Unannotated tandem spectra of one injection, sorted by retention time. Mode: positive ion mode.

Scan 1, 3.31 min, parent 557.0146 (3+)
m/z: 73.0292 81.0343 83.0498 87.0448 89.0604 95.0495 99.0444 111.0446 113.0604 131.0707 133.0862 137.0593 153.0312 155.0708 175.0966 177.1122 195.1227 199.0967 239.1490 283.1747 327.2018 371.2276 539.9883 545.6619 545.9951 551.3367 551.6711 557.0126
Intensity: 0.046 0.013 0.012 0.172 0.708 0.026 0.023 0.036 0.032 0.028 0.418 0.022 0.012 0.022 0.013 0.117 0.024 0.012 0.025 0.029 0.014 0.014 0.113 0.602 0.115 1.000 0.148 0.392

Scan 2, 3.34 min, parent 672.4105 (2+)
m/z: 69.0344 73.0292 73.0657 81.0341 83.0498 87.0448 89.0604 95.0499 99.0450 111.0445 113.0603 131.0704 133.0862 137.0598 151.0961 155.0703 175.0972 177.1124 195.1231 199.0977 221.1386 239.1485 283.1766 331.1747 371.2272 655.3848 663.8962 672.4092
Intensity: 0.018 0.043 0.011 0.022 0.012 0.143 0.528 0.036 0.022 0.040 0.023 0.026 0.320 0.024 0.011 0.029 0.023 0.085 0.020 0.017 0.012 0.025 0.022 0.012 0.012 0.087 0.742 1.000

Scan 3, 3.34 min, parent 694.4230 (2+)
m/z: 69.0345 73.0292 73.0658 81.0343 83.0499 87.0448 89.0604 95.0498 99.0447 111.0445 113.0601 131.0706 133.0861 137.0598 155.0705 175.0967 177.1125 195.1232 199.0962 221.1374 239.1489 243.1226 283.1758 287.1479 327.2007 677.3936 685.9092 694.4221
Intensity: 0.017 0.043 0.015 0.020 0.018 0.132 0.569 0.045 0.023 0.044 0.027 0.028 0.336 0.022 0.030 0.012 0.102 0.020 0.018 0.011 0.025 0.014 0.021 0.017 0.014 0.067 0.587 1.000

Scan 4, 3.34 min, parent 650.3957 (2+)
m/z: 59.0502 69.0343 73.0292 73.0657 81.0343 83.0499 87.0448 89.0604 95.0498 99.0447 111.0445 113.0599 131.0703 133.0862 137.0598 151.0964 155.0703 177.1122 195.1229 199.0969 209.1727 239.1495 283.1743 287.1478 331.1740 633.3699 641.8830 650.3958
Intensity: 0.011 0.014 0.045 0.011 0.025 0.016 0.116 0.543 0.036 0.019 0.048 0.028 0.024 0.281 0.024 0.012 0.026 0.073 0.021 0.012 0.011 0.016 0.015 0.014 0.011 0.208 1.000 0.799

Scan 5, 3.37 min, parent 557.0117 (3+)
m/z: 69.0342 73.0291 73.0655 81.0340 87.0448 89.0604 95.0498 111.0443 113.0600 131.0707 133.0861 137.0596 155.0703 175.0967 177.1121 195.1227 221.1387 239.1482 283.1742 327.2018 371.2242 539.9854 540.3215 545.6614 545.9937 551.3367 551.6701 557.0125
Intensity: 0.021 0.062 0.012 0.013 0.154 0.683 0.030 0.025 0.025 0.025 0.421 0.022 0.026 0.023 0.123 0.022 0.012 0.025 0.028 0.012 0.019 0.097 0.012 0.614 0.096 1.000 0.170 0.386

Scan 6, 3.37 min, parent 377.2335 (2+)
m/z: 69.0343 73.0293 83.0499 87.0447 89.0604 99.0447 111.0447 122.0653 131.0706 133.0861 144.0786 155.0705 166.0918 173.0813 175.0968 177.1123 197.1101 219.1228 241.1364 263.1495 285.1618 305.1587 307.1755 360.2067 368.7202 499.2780 543.3024 587.3265
Intensity: 0.141 0.023 0.035 0.119 0.413 0.069 0.050 0.028 0.029 0.227 0.034 0.043 0.034 0.018 0.022 0.062 0.040 0.067 0.047 0.062 0.036 0.017 0.024 1.000 0.255 0.026 0.024 0.016

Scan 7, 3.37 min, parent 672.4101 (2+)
m/z: 67.0551 69.0343 73.0293 81.0344 83.0501 87.0448 89.0604 95.0499 99.0447 111.0444 113.0600 131.0703 133.0862 137.0599 155.0708 175.0968 177.1124 195.1228 199.0966 221.1382 239.1496 243.1219 283.1761 287.1484 327.2004 655.3821 663.8959 672.4090
Intensity: 0.014 0.015 0.050 0.023 0.019 0.148 0.579 0.040 0.024 0.051 0.026 0.032 0.347 0.022 0.032 0.016 0.090 0.019 0.013 0.014 0.022 0.015 0.024 0.017 0.014 0.110 0.712 1.000

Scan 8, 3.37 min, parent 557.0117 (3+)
m/z: 69.0344 73.0291 73.0656 80.0552 81.0343 87.0447 89.0603 95.0495 99.0446 111.0449 113.0603 131.0701 133.0861 137.0597 155.0704 177.1120 195.1220 221.1386 239.1490 283.1746 327.2013 371.2271 539.9857 545.6608 545.9944 551.3365 551.6691 557.0120
Intensity: 0.018 0.046 0.013 0.014 0.013 0.112 0.536 0.031 0.015 0.025 0.022 0.025 0.328 0.018 0.017 0.112 0.015 0.016 0.020 0.022 0.015 0.015 0.082 0.616 0.067 1.000 0.091 0.403

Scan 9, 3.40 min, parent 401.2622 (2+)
m/z: 58.0423 73.0293 80.0553 87.0448 89.0604 102.0679 124.0809 133.0862 146.0936 155.0993 164.1039 177.1124 199.1259 207.6383 221.1383 229.6517 243.1512 251.6643 265.1655 340.2077 362.2245 384.2357 392.7488 401.2612 503.3051 547.3328 591.3603 608.3910
Intensity: 0.043 0.108 0.089 0.062 0.703 0.103 0.077 0.499 0.032 0.069 0.011 0.219 0.059 0.031 0.096 0.030 0.066 0.038 0.037 0.037 0.011 1.000 0.720 0.032 0.011 0.028 0.020 0.019

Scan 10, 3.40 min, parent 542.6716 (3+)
m/z: 69.0343 73.0292 87.0448 89.0604 90.0637 95.0497 99.0447 111.0444 113.0602 131.0702 133.0861 134.0893 155.0705 175.0965 177.1122 195.1219 221.1381 239.1487 283.1740 327.2020 516.6501 525.6446 530.9879 531.3204 531.6534 536.9960 537.3292 542.6712
Intensity: 0.019 0.033 0.110 0.489 0.029 0.022 0.016 0.028 0.016 0.020 0.280 0.025 0.011 0.017 0.094 0.011 0.011 0.022 0.022 0.018 0.011 0.181 0.010 0.799 0.050 1.000 0.074 0.265

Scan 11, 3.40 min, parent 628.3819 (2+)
m/z: 67.0551 69.0344 73.0293 81.0342 83.0498 87.0448 89.0604 95.0497 99.0446 111.0445 113.0600 131.0705 133.0861 137.0599 151.0967 155.0704 175.0965 177.1123 195.1230 199.0969 239.1498 243.1226 283.1750 287.1481 331.1738 611.3552 619.8694 628.3830
Intensity: 0.015 0.023 0.051 0.025 0.020 0.126 0.599 0.041 0.023 0.048 0.030 0.026 0.385 0.031 0.017 0.039 0.020 0.094 0.033 0.028 0.030 0.020 0.022 0.017 0.021 0.156 1.000 0.990

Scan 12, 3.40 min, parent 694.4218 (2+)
m/z: 69.0342 73.0292 73.0656 81.0343 83.0498 87.0447 89.0604 95.0497 99.0446 111.0445 113.0601 131.0701 133.0861 137.0601 155.0705 175.0964 177.1123 195.1230 199.0960 221.1388 239.1504 283.1751 287.1488 327.2003 677.3947 685.9090 686.4131 694.4221
Intensity: 0.018 0.050 0.014 0.020 0.015 0.131 0.561 0.041 0.023 0.044 0.022 0.025 0.353 0.023 0.033 0.018 0.083 0.019 0.015 0.014 0.021 0.021 0.014 0.014 0.055 0.581 0.015 1.000

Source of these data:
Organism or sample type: Homo sapiens
Instrument: Thermo Q Exactive HF hybrid Orbitrap
Sample: time: infancy; material: feces; clinical group: peanut allergic; allergic infant: Allergic infant; chromatography: HILIC; SeQuant ZIC-pHILIC (150 x 2.1 mm,5um)
Dataset: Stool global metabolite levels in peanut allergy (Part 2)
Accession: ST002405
